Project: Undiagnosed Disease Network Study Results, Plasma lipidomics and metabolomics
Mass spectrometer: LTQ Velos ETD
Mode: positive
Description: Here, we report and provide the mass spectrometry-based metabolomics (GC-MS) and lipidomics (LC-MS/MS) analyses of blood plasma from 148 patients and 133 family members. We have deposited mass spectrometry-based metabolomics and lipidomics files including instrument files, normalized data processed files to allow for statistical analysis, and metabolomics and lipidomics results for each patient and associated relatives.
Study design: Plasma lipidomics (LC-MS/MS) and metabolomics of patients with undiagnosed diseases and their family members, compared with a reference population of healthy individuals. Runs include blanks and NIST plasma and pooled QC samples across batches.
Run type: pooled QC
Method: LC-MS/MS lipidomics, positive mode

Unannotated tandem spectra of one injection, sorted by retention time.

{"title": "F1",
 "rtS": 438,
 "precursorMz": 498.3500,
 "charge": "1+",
 "mz": [480.335, 184.049, 479.330, 185.026, 186.046, 478.455],
 "intensity": [100.0, 83.9, 39.5, 35.4, 22.1, 4.4]}

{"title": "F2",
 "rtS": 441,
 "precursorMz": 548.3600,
 "mz": [530.350, 529.365, 184.069, 185.042, 186.001],
 "intensity": [100.0, 65.9, 26.1, 8.5, 4.3]}

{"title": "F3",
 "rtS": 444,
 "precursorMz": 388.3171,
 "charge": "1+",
 "mz": [371.220, 370.331, 353.110, 325.135],
 "intensity": [100.0, 20.2, 14.7, 5.0]}

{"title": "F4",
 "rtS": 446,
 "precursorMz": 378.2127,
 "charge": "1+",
 "mz": [361.183, 360.295, 99.038, 113.027, 101.100, 97.115, 157.114, 248.189, 123.064, 318.309, 141.094, 336.140, 195.115, 142.132, 111.104, 343.255, 369.035, 231.036, 196.249, 322.027, 171.159, 320.295, 137.098, 139.080, 342.396, 151.195, 153.168, 319.176, 361.828, 332.279, 295.185, 179.183, 155.127, 229.142, 261.214, 213.010],
 "intensity": [100.0, 97.0, 69.1, 41.8, 39.4, 39.3, 36.9, 35.1, 25.8, 24.2, 18.9, 18.5, 17.6, 17.3, 17.3, 16.7, 14.4, 14.2, 14.1, 12.6, 12.2, 10.9, 10.5, 9.3, 9.3, 8.6, 8.6, 8.5, 8.1, 8.1, 8.0, 7.1, 6.6, 6.6, 6.6, 6.6]}

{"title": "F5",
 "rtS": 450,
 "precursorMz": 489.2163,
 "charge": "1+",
 "mz": [433.103, 377.068, 471.310],
 "intensity": [100.0, 51.9, 4.4]}

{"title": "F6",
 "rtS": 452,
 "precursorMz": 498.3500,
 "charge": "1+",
 "mz": [184.074, 104.107, 185.077, 186.078, 498.346, 105.110, 480.335, 479.333],
 "intensity": [100.0, 38.7, 35.1, 20.1, 17.8, 11.7, 8.3, 4.1]}

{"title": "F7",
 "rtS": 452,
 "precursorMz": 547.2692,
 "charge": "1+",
 "mz": [184.074, 104.107, 146.982, 185.078, 487.272, 528.349, 148.986],
 "intensity": [100.0, 36.9, 9.8, 8.1, 7.4, 5.6, 4.4]}

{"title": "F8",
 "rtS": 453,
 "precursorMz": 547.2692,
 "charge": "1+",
 "mz": [529.387, 528.400, 487.348, 184.088, 530.304, 488.331, 486.454, 511.439, 489.362, 459.417, 185.138],
 "intensity": [100.0, 73.8, 50.5, 23.0, 21.2, 13.6, 11.2, 6.2, 4.5, 4.2, 4.0]}

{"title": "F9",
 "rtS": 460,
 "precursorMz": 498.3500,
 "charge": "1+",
 "mz": [184.074, 104.107, 185.077, 498.346, 186.078, 105.110, 480.336],
 "intensity": [100.0, 48.5, 36.9, 31.6, 28.2, 15.6, 12.5]}

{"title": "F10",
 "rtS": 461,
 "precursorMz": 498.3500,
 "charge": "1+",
 "mz": [480.349, 479.349, 184.062, 185.057, 104.086, 186.064, 478.359],
 "intensity": [100.0, 65.7, 29.3, 11.1, 8.9, 5.7, 4.4]}

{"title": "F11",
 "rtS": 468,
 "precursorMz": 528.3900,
 "mz": [184.074, 104.107, 528.394, 510.384],
 "intensity": [100.0, 43.7, 38.5, 12.2]}

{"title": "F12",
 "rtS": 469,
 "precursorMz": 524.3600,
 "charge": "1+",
 "mz": [506.398, 505.445, 184.096, 185.076, 186.160, 504.480],
 "intensity": [100.0, 41.5, 25.5, 9.5, 5.6, 4.8]}

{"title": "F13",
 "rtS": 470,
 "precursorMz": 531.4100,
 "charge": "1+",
 "mz": [184.074, 104.107, 185.077, 531.406, 186.078, 105.110, 513.396],
 "intensity": [100.0, 46.8, 38.5, 30.2, 27.2, 14.0, 12.2]}

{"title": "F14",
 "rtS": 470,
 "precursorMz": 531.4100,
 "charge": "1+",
 "mz": [513.466, 512.503, 184.061, 185.090],
 "intensity": [100.0, 31.2, 19.1, 8.0]}

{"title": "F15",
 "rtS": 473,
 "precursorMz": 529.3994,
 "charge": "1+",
 "mz": [184.074, 104.107, 185.077, 512.393, 105.110],
 "intensity": [100.0, 42.0, 23.4, 11.3, 9.0]}

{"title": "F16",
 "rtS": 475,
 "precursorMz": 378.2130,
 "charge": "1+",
 "mz": [361.221, 360.267, 99.095, 97.035, 195.054, 113.145, 115.019, 141.081, 157.036, 111.040, 343.155, 318.265, 196.063, 95.058, 248.174, 109.100, 142.075, 190.984, 334.151, 159.133, 125.049, 155.076, 85.090, 133.036, 332.301, 315.316, 139.088, 98.099, 272.284, 271.140, 89.110, 177.181, 250.237, 170.110, 333.295, 129.126],
 "intensity": [100.0, 87.7, 55.4, 44.7, 43.2, 36.8, 35.2, 35.1, 28.5, 25.2, 23.7, 19.4, 18.3, 17.1, 16.4, 16.1, 13.0, 12.4, 11.0, 10.2, 9.9, 9.9, 9.6, 9.0, 8.8, 7.4, 7.1, 7.0, 6.9, 6.8, 6.8, 6.6, 6.5, 6.4, 6.4, 6.3]}

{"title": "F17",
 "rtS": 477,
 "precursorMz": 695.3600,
 "mz": [695.353, 686.578, 677.728, 637.220, 565.335, 463.527, 638.498, 451.274, 634.464, 592.072, 465.561, 651.383, 281.034, 619.362, 607.446, 467.249, 393.279, 676.868, 477.528, 363.148, 657.392, 639.110, 479.342, 519.426, 635.843, 656.435, 423.186, 339.220, 542.510, 563.199, 449.144, 678.599, 161.147, 687.469, 511.500, 582.231],
 "intensity": [100.0, 77.5, 34.8, 24.0, 15.4, 15.0, 13.7, 12.1, 12.0, 11.5, 10.6, 10.1, 9.8, 9.8, 9.8, 9.3, 8.8, 8.6, 8.5, 8.4, 7.7, 7.5, 7.5, 7.2, 7.2, 7.0, 6.9, 6.6, 6.6, 6.6, 6.4, 6.4, 6.3, 6.3, 6.1, 6.0]}

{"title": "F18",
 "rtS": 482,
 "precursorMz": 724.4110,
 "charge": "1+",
 "mz": [707.613, 706.649, 664.707, 663.207, 689.556, 594.390, 690.654, 665.591, 551.288, 666.500, 688.167, 629.533, 534.413, 675.566, 608.438, 648.712, 490.561, 361.293, 423.339, 408.407, 365.237, 682.391, 680.540, 465.360, 379.294, 409.250, 494.298, 578.411, 305.333, 635.526, 637.473, 685.998, 536.473, 492.463, 504.395, 696.273],
 "intensity": [100.0, 73.1, 39.0, 39.0, 35.6, 31.1, 29.3, 28.7, 28.1, 24.8, 22.3, 18.5, 18.2, 18.1, 17.9, 17.1, 17.0, 15.7, 14.3, 14.1, 13.9, 13.1, 13.1, 12.3, 11.7, 11.6, 11.3, 11.2, 10.9, 10.7, 10.6, 10.3, 10.2, 10.2, 10.1, 9.9]}

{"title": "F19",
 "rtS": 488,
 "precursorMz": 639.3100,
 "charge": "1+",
 "mz": [583.250, 527.187, 582.246, 639.312, 526.184, 394.090, 395.092],
 "intensity": [100.0, 28.5, 21.4, 15.2, 13.4, 7.9, 6.7]}

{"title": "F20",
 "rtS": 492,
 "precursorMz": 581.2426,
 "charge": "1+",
 "mz": [581.242, 525.181, 393.087, 337.024, 469.119, 184.074, 239.048, 147.117],
 "intensity": [100.0, 98.9, 39.5, 28.4, 20.7, 17.4, 5.3, 5.3]}

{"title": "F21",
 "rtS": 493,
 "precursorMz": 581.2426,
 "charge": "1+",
 "mz": [525.242, 563.515, 562.657],
 "intensity": [100.0, 8.7, 5.0]}

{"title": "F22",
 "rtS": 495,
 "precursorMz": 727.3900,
 "mz": [669.332, 613.270, 727.386, 369.183, 557.206],
 "intensity": [100.0, 35.6, 32.3, 10.8, 5.8]}

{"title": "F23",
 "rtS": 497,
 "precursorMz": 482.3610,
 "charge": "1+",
 "mz": [104.091, 482.356, 465.398, 464.326],
 "intensity": [100.0, 54.4, 10.9, 7.0]}

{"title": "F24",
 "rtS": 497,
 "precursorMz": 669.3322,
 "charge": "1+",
 "mz": [613.270, 369.183, 557.207, 669.332, 313.120, 181.026, 283.110, 245.094],
 "intensity": [100.0, 99.1, 54.4, 46.9, 28.4, 16.1, 11.0, 7.6]}

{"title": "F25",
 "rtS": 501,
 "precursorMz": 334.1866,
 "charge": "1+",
 "mz": [317.184, 316.267, 101.065, 97.129, 171.198, 169.109, 99.100, 215.260, 111.108, 157.173, 274.087, 299.194, 149.155, 155.150, 271.063, 243.240, 204.247, 152.068, 139.096, 153.083, 306.369, 272.316, 164.156, 127.127, 292.229, 289.348, 290.058, 274.990, 72.982, 276.125],
 "intensity": [100.0, 58.1, 28.5, 24.3, 23.5, 17.5, 17.1, 17.0, 14.4, 12.7, 12.1, 11.5, 10.5, 10.1, 8.5, 7.7, 7.6, 7.5, 7.5, 7.3, 6.3, 5.4, 5.2, 4.9, 4.7, 4.6, 4.5, 4.4, 4.2, 4.1]}

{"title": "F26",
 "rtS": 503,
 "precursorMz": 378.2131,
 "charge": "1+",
 "mz": [319.195, 318.211, 99.044, 97.065, 337.204],
 "intensity": [100.0, 23.2, 5.6, 4.6, 4.4]}

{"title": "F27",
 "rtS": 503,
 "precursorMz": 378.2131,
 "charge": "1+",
 "mz": [319.178, 360.187, 361.293, 115.052, 99.052, 97.045, 113.085, 141.108, 157.156, 101.076, 248.209, 123.085],
 "intensity": [100.0, 18.4, 14.5, 9.0, 8.9, 7.7, 7.3, 6.7, 6.2, 5.2, 4.7, 4.6]}

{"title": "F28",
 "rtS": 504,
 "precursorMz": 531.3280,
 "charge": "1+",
 "mz": [473.243, 515.260, 514.366, 497.246],
 "intensity": [100.0, 16.9, 9.0, 8.1]}

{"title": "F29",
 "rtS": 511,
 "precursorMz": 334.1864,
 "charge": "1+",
 "mz": [317.253, 316.281, 101.074, 97.129, 169.029, 113.124, 111.033, 171.125, 274.109, 151.115, 215.110, 109.055, 167.218, 131.098, 123.111, 149.162, 157.160, 299.095, 141.134, 271.259, 95.082, 127.062, 212.237, 155.190, 183.231, 187.137, 191.197, 288.295, 276.227, 217.276, 201.040, 260.322, 292.060, 246.277, 298.186, 179.085],
 "intensity": [100.0, 61.4, 48.2, 32.3, 27.5, 24.0, 23.9, 23.7, 21.6, 20.9, 19.7, 14.7, 13.7, 12.4, 11.7, 11.4, 10.8, 10.8, 9.8, 8.9, 8.3, 8.0, 7.7, 7.2, 6.9, 6.9, 6.2, 6.2, 6.2, 6.0, 5.7, 5.1, 4.7, 4.6, 4.5, 4.3]}

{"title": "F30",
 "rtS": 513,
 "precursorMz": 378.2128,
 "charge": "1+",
 "mz": [360.168, 361.164, 319.146, 97.115, 115.133, 99.049, 157.106, 113.093, 343.235, 141.133, 123.073, 111.069, 248.201, 231.107, 181.227, 195.211, 332.136, 125.068, 223.267, 196.194, 318.129, 159.089, 95.106, 320.178, 121.092, 336.248, 290.343, 333.124, 169.171, 139.154, 171.145, 142.141, 122.072, 302.229, 278.306, 249.253],
 "intensity": [100.0, 88.9, 77.8, 69.4, 59.5, 56.4, 52.4, 40.5, 40.4, 40.0, 37.4, 35.6, 32.3, 23.1, 22.7, 15.7, 15.6, 15.4, 14.3, 14.0, 13.8, 12.3, 12.0, 11.8, 11.3, 11.1, 10.5, 10.4, 10.3, 9.8, 9.8, 9.5, 9.2, 8.6, 8.4, 8.2]}
